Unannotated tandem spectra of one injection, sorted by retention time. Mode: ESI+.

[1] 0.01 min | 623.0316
intense	477.9848	540.0032	558.0152	623.0315
moderate	331.9414	393.9624	413.9698	415.9648	455.9821	475.9882	541.0066
faint	289.9280	351.9488	457.9790

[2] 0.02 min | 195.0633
intense	138.0347
moderate	110.0355	123.0087	132.9261	150.9395	195.0631
faint	70.0211	72.8937	83.0187	98.0215	109.0031	139.0368	154.0442

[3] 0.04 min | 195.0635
intense	138.0347
moderate	83.0192	110.0355	123.0090	132.9252	150.9390	195.0630
faint	70.0217	72.8938	98.0218	109.0029	124.0784	139.0372	154.0443

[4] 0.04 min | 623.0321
intense	477.9840	540.0034	558.0145	623.0320
moderate	331.9421	393.9617	413.9691	415.9644	455.9818	475.9890
faint	289.9282	351.9489	457.9795	541.0042

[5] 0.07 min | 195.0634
intense	138.0344
moderate	83.0192	110.0351	123.0091	132.9258	150.9390	195.0630
faint	72.8932	98.0223	109.0031	139.0374	154.0438

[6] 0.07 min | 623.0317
intense	477.9838	540.0034	558.0154	623.0314
moderate	331.9418	393.9616	413.9684	415.9650	455.9814	475.9884	541.0070
faint	289.9284	351.9486	457.9765

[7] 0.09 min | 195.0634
intense	138.0345
moderate	110.0359	123.0088	150.9386	195.0637
faint	72.8936	83.0192	109.0031	132.9258	139.0363	154.0446

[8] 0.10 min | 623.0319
intense	477.9839	540.0030	558.0148	623.0312
moderate	331.9413	393.9610	413.9697	415.9653	455.9825	475.9890
faint	289.9274	351.9488	457.9778	541.0070

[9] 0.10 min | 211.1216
intense	70.0212	98.0222	114.0561	138.0958	154.0442	211.1217
moderate	72.0007	86.0548	132.9278	150.9382	153.0372	155.1244	183.1229
faint	166.0935

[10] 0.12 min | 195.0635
intense	110.0354	138.0348
moderate	123.0089	132.9260	150.9393	195.0632
faint	70.9135	72.8932	83.0191	109.0037	139.0368	154.0441

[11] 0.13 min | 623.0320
intense	477.9845	540.0037	558.0142	623.0316
moderate	331.9405	393.9626	413.9691	415.9648	455.9820	475.9878
faint	289.9276	351.9491	457.9776	541.0062

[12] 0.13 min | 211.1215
intense	70.0215	98.0222	114.0569	138.0970	154.0432	183.1251	211.1219
moderate	72.0010	86.0545	127.0533	150.9386	153.0364	155.0472	155.1230

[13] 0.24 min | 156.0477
intense	83.0191	93.0060	110.0346
moderate	72.8932	81.0030	82.0107	98.9376
faint	70.0203	95.0205	111.0376	132.9261	134.9646	136.9011	150.9404

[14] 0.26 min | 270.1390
intense	211.0852
moderate	141.0345	165.0743	183.0874	270.1384
faint	86.0191	98.0215	120.0463	210.1009	212.0879

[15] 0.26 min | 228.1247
intense	98.0215	141.0711	169.0695
moderate	99.0174	141.0340	152.0264
faint	70.0210	96.0417	110.0347	114.0311	132.9988	142.0742	170.0724	228.1227

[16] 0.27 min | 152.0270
intense	109.9989	134.9979
moderate	152.0269
faint	81.9980	92.9690	106.9982	128.0130	134.0141	136.0011

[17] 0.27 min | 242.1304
intense	98.9371	141.0348	170.0411	225.1023
moderate	84.0406	86.0199	116.9516	197.1042
faint	120.0476	134.0642	134.9637	155.0557	226.1053	242.1330

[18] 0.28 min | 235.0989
intense	110.0351	235.0986
moderate	162.0742
faint	70.0208	82.0112	83.0190	93.0054	98.9371	154.0448	166.0336	207.1012	217.0869

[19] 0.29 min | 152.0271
intense	109.9987	134.9981
moderate	152.0274
faint	79.9826	81.9989	92.9689	106.9982	128.0126	134.0136	136.0011

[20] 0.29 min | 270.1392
intense	211.0852
moderate	141.0348	165.0747	183.0873
faint	86.0195	98.0222	110.0352	120.0463	210.1015	212.0875	270.1386

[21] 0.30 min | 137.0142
intense	119.0005	137.0140
moderate	91.9845	94.0013	109.9989
faint	91.0142	120.0046

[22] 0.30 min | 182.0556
intense	91.0145	95.0102	119.0146	123.0103	136.0436
moderate	107.0122
faint	76.9962	92.0181	118.0310	147.0136

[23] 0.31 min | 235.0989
intense	110.0352	235.0986
moderate	162.0741
faint	70.0211	82.0110	83.0189	93.0056	111.0378	154.0440	207.1014	217.0863

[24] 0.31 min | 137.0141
intense	119.0004	137.0139
moderate	91.9847	109.9987
faint	81.9980	91.0153	94.0013	120.0026

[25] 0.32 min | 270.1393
intense	110.0352	137.0143	211.0850
moderate	141.0348	165.0741	183.0869	193.0733
faint	83.0204	86.0195	120.0457	178.1084	210.1021	212.0880	270.1401

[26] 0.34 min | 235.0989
intense	110.0352	235.0986
moderate	82.0107	162.0743
faint	70.0209	83.0188	93.0053	111.0381	121.0056	154.0445	207.1001	217.0863

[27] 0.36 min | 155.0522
intense	70.0210	82.0236	127.0531	155.0525
moderate	84.9985	99.0536
faint	71.0246	72.8933	83.0299	98.0218	110.0240	128.0563

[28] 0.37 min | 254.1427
intense	167.0903	195.0883
moderate	98.0218	125.0373
faint	98.9374	122.0623	194.1044	196.0914	254.1425

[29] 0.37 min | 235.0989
intense	110.0350	155.0526
moderate	98.9374	162.0752	235.0976
faint	70.0209	82.0108	83.0184	116.9506	121.0052	132.9261	150.9392	207.1002	217.0855

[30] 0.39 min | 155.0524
intense	70.0209	82.0237	127.0532	155.0522
moderate	84.9987	99.0539
faint	71.0248	72.8934	83.0301	98.0212	153.0358

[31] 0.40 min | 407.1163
intense	98.9373	116.9508	271.0427	289.0551
moderate	134.9650	195.0885	253.0296
faint	70.0210	136.0433	152.9775	155.0516	190.9996	254.1427	345.1191

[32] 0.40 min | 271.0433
intense	98.9372	116.9501	195.0628
moderate	70.0206	86.0554	110.0355	132.9268	134.9623	136.0413	150.9397	152.9792	211.0841	211.1200	226.9910

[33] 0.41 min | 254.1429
intense	167.0904	195.0885
moderate	98.0218	125.0375
faint	70.0210	122.0624	169.1064	194.1045	196.0920	197.1037	254.1423

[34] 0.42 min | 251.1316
intense	110.0351	167.0900	195.0884
moderate	98.0218	125.0373	178.1077	251.1310
faint	82.0110	83.0191	93.0059	95.0217	120.0462	166.0331	223.1339

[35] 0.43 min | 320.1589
intense	120.0465	233.1081	261.1050
moderate	70.0216	98.0221	136.0439	155.0533	166.0583	175.0916	216.0801	222.0226	240.0354	262.1074	320.1591

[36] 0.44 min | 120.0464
intense	76.9958	91.0142	103.0171	104.0203
moderate	95.0112	102.0083	105.0083	118.0317	120.0459
faint	80.9920	92.0193

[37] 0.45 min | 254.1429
intense	167.0903	195.0887
moderate	98.0217	125.0375
faint	70.0211	169.1063	194.1032	196.0919	197.1039	254.1427

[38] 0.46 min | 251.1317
intense	110.0353	120.0468	195.0887
moderate	125.0372	167.0905	178.1076
faint	82.0118	83.0185	86.0558	93.0059	95.0221	98.0212	166.0323	251.1311

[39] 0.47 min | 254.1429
intense	167.0902	195.0882
moderate	98.0213	125.0372
faint	70.0212	169.1053	194.1048	196.0909	197.1038	254.1423

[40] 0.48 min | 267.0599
intense	98.9373	120.0465
moderate	100.0367	103.0168	116.9507	166.0594
faint	121.0499	136.0444	149.0298	176.0313	203.0556	267.0587

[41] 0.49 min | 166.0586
intense	103.0169	120.0463
moderate	91.0147
faint	76.9960	79.0123	93.0306	95.0103	104.0205	121.0498

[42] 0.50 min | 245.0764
intense	125.0378	181.0713
moderate	120.0464	154.0438
faint	70.0221	103.0166	110.0352	153.0726	169.0691	182.0734

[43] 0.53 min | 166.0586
intense	103.0166	120.0463
moderate	91.0148	93.0304
faint	70.0216	72.0003	98.0223	104.0193	105.0062	118.0302	121.0468	123.0561	139.0901

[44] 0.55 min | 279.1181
intense	91.0144	98.9375	136.0437
moderate	116.0358	116.9508	119.0138	134.9647
faint	70.0205	137.0459	191.0633	194.9946	218.0873

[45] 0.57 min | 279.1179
intense	91.0150	98.9374	116.9511	136.0433
moderate	70.0207	116.0359	119.0144	134.9648
faint	105.0326	117.0361	137.0450	152.9775	158.9668	176.9783

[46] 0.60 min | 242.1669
intense	84.0396	86.0558	98.9372	116.9511	141.0709	152.1130	225.1381
moderate	84.9986	96.0418	112.0400	112.9986	113.0720	134.9662	197.1408

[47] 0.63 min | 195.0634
intense	110.0355	138.0346
moderate	123.0091	132.9261	150.9384	195.0635
faint	70.0210	72.8937	83.0190	98.0219	124.0788	139.0365	154.0446

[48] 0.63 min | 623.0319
intense	477.9849	540.0039	558.0140	623.0319
moderate	331.9416	393.9615	413.9691	415.9655	455.9814	475.9890
faint	289.9276	351.9486	457.9778	541.0055

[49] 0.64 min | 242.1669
intense	84.0397	98.9368	113.0716	141.0710	152.1140	197.1404	225.1379
moderate	84.9988	86.0559	112.0403	112.9988	116.9515	134.9651	170.0767

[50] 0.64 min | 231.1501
intense	70.0209	86.0556
moderate	69.0247	84.0393
faint	71.0257	72.0353	98.9366	120.0478	125.0371	132.9258	150.9394	169.0719	181.0700	182.0677

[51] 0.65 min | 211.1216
intense	70.0211	98.0221	114.0560	138.0965	154.0446	211.1219
moderate	71.9985	86.0557	153.0360	155.1272	183.1237
faint	132.9275	137.0400	150.9394

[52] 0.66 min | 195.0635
intense	138.0347
moderate	110.0352	123.0089	132.9264	195.0627
faint	70.0209	72.8934	83.0188	109.0033	139.0384	150.9393	154.0449

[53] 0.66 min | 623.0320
intense	477.9848	540.0034	558.0146	623.0320
moderate	331.9420	393.9615	413.9692	415.9653	455.9815	475.9884	541.0047
faint	287.9319	289.9272	351.9496

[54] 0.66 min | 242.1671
intense	84.0399	98.9374	112.0404	113.0721	116.9510	141.0710	152.1135	197.1411	225.1387
moderate	84.9986	86.0553	112.9992	134.9639	170.0776

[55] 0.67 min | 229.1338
intense	70.0208	86.0553	113.0719	141.0708	169.0690
moderate	84.0398	84.9996	96.0411	112.9980	142.0755	181.0708	211.0837
faint	98.9360	114.0773

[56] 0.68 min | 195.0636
intense	138.0346
moderate	110.0351	123.0090	132.9259	195.0634
faint	70.0215	72.8937	83.0199	109.0029	139.0361	150.9392	154.0440

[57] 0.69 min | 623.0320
intense	477.9844	540.0034	558.0150	623.0316
moderate	331.9405	393.9618	413.9693	415.9646	455.9815	475.9887
faint	289.9269	351.9496	457.9778	541.0059

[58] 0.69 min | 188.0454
intense	115.0189	118.0302	143.0419
moderate	91.0145	117.0229	142.0341	144.0488	146.0295	170.0323
faint	116.0243	119.0344

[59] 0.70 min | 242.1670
intense	98.9370	113.0723	116.9515	141.0711	197.1401	225.1391
moderate	84.0395	84.9979	86.0548	112.0403	112.9987	134.9640	152.1133	170.0750

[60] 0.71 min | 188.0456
intense	91.0146	115.0190	118.0304	143.0419
moderate	116.0244	117.0228	142.0341	144.0484	146.0297
faint	119.0334	170.0328

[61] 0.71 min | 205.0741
intense	118.0303	143.0419	144.0497	146.0295
moderate	91.0145	115.0189	117.0235	130.0323	132.0483	142.0339	170.0327
faint	119.0341	159.0628	188.0448

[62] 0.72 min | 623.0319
intense	477.9845	540.0032	558.0142	623.0316
moderate	331.9413	393.9621	413.9694	415.9645	455.9811	475.9885	541.0050
faint	289.9275	351.9488	457.9774

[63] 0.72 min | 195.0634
intense	138.0345
moderate	110.0353	123.0089	132.9259	150.9394	195.0632
faint	72.8927	83.0192	109.0030	139.0370	142.9226	154.0445

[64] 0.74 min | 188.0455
intense	115.0189	118.0304	143.0420
moderate	91.0146	116.0243	117.0228	142.0338	144.0489	146.0292
faint	119.0343	170.0323

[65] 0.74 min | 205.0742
intense	118.0303	143.0419	144.0497	146.0296
moderate	115.0188	117.0234	130.0322	132.0482	142.0340	159.0630	170.0327
faint	91.0146	119.0339	188.0454

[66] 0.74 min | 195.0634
intense	138.0347
moderate	110.0352	123.0088	132.9256	150.9401	195.0628
faint	83.0196	98.0218	109.0030	139.0365	154.0438

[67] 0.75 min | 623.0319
intense	477.9843	540.0032	558.0142	623.0313
moderate	331.9410	393.9617	413.9694	415.9643	455.9807	475.9883
faint	289.9278	351.9480	457.9780	541.0068

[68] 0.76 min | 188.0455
intense	115.0191	118.0302	143.0419
moderate	91.0144	117.0228	142.0342	144.0492	146.0291
faint	116.0246	119.0334	170.0327

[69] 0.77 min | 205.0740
intense	118.0303	143.0418	144.0495	146.0294
moderate	91.0146	115.0190	117.0234	130.0323	132.0481	142.0344	159.0627	170.0326
faint	119.0334	188.0453

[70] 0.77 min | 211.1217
intense	70.0211	98.0210	138.0958	154.0443	211.1207
moderate	71.9996	86.0557	114.0200	114.0560	132.9273	153.0364	155.1261	170.0409	183.1240

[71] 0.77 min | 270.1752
intense	98.0212	183.1235	211.1217
moderate	138.0958	141.0708	166.0959	212.1247	270.1755
faint	86.0559	113.0724	184.1262	253.1480

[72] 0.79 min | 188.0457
intense	91.0143	115.0190	118.0305	143.0417
moderate	116.0255	117.0230	142.0338	144.0494	146.0299
faint	119.0333	170.0333

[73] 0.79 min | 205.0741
intense	118.0303	143.0415	144.0496	146.0293
moderate	91.0144	115.0190	117.0227	130.0327	132.0481	142.0340	159.0626	170.0330
faint	119.0339	188.0451

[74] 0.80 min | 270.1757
intense	183.1235	211.1211
moderate	98.0215	138.0956	141.0716	166.0950	270.1740
faint	86.0553	110.0248	113.0718	184.1263	212.1243	253.1473

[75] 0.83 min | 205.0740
intense	118.0305	143.0427	146.0287
moderate	91.0141	115.0182	117.0242	130.0325	132.0484	142.0345	144.0503	159.0642	170.0318
faint	102.9314	120.9747

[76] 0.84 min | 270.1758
intense	183.1234	211.1217
moderate	98.0218	138.0961	141.0710	166.0954	270.1747
faint	86.0561	110.0236	113.0718	184.1277	212.1250

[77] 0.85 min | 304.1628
intense	200.0832	217.1121	245.1094
moderate	91.0138	98.0217	120.0460	172.0857	175.0595	246.1117	304.1608
faint	218.1149	287.1315

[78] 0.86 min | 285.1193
intense	110.0351	120.0459	212.0951
moderate	285.1181
faint	82.0100	83.0199	93.0064	98.9382	130.0332	166.0337	195.0676	224.0980	257.1241	268.0919

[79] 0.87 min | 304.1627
intense	200.0828	217.1120	245.1092
moderate	91.0146	98.0216	120.0467	172.0849	175.0600	304.1636
faint	147.0617	170.0693	218.1143	246.1119	287.1329

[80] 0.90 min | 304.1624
intense	98.0216	217.1110	245.1093
moderate	91.0146	120.0469	172.0872	175.0609	200.0828	246.1122	304.1625
faint	130.0321	147.0609	218.1130	287.1355

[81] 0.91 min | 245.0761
intense	141.0350	197.0683
moderate	120.0457	154.0441
faint	86.0194	98.9370	125.0383	169.0692	198.0720

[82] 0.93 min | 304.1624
intense	120.0468	217.1118	245.1091
moderate	91.0139	98.0222	172.0846	175.0589	200.0837	304.1602
faint	86.0564	130.0336	218.1152	244.1292	246.1127

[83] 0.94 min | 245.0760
intense	141.0351	197.0679
moderate	120.0468	154.0437
faint	70.0213	98.0225	98.9361	142.0373	169.0679	198.0728	199.0736

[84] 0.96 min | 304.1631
intense	217.1114	245.1095
moderate	91.0130	98.0223	120.0467	172.0846	175.0602	200.0837	304.1619
faint	98.9379	218.1173	244.1277	246.1153	287.1325

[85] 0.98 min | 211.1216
intense	70.0215	98.0223	114.0556	138.0958	154.0448	211.1210
moderate	86.0550	110.0321	132.9251	153.0354	155.1239	183.1226
faint	125.0364	155.0515

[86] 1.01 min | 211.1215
intense	70.0212	98.0217	138.0959	154.0445	183.1238	211.1208
moderate	86.0556	110.0357	114.0564	132.9269	150.9377	153.0368	155.1247
faint	166.0952

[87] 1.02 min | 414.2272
intense	147.0461	244.1086
moderate	70.0215	116.9506	130.0169	143.0868	227.0818
faint	86.0549	98.9373	134.9630	155.0532	234.9377	245.1118	331.1055

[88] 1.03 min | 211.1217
intense	70.0211	98.0221	114.0555	138.0964	154.0443	183.1235	211.1218
moderate	72.0009	86.0564	110.0338	132.9240	150.9375	153.0369	155.1257

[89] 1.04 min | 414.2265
intense	147.0471	244.1091
moderate	70.0219	98.9367	130.0179	143.0870
faint	86.0558	116.9500	130.9687	227.0796	245.1150	295.0830	313.0930	331.1048

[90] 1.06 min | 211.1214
intense	70.0210	98.0223	114.0568	138.0958	154.0442	183.1218	211.1216
moderate	71.9995	86.0553	110.0353	132.9247	150.9384	153.0372	155.1243

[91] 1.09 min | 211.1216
intense	70.0211	98.0219	114.0564	138.0960	154.0444	183.1235	211.1213
moderate	86.0577	110.0363	127.0540	150.9378	153.0367	155.1250	194.0914

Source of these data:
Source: Paenibacillus
Instrument: impact HD
Study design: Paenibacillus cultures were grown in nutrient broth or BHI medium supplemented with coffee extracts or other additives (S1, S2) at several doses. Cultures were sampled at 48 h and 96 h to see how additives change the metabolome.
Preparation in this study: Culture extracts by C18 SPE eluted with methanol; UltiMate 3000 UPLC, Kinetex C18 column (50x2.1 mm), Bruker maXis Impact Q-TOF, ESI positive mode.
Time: 96 h
Material: bacterial culture extract
Medium: BHI
Title: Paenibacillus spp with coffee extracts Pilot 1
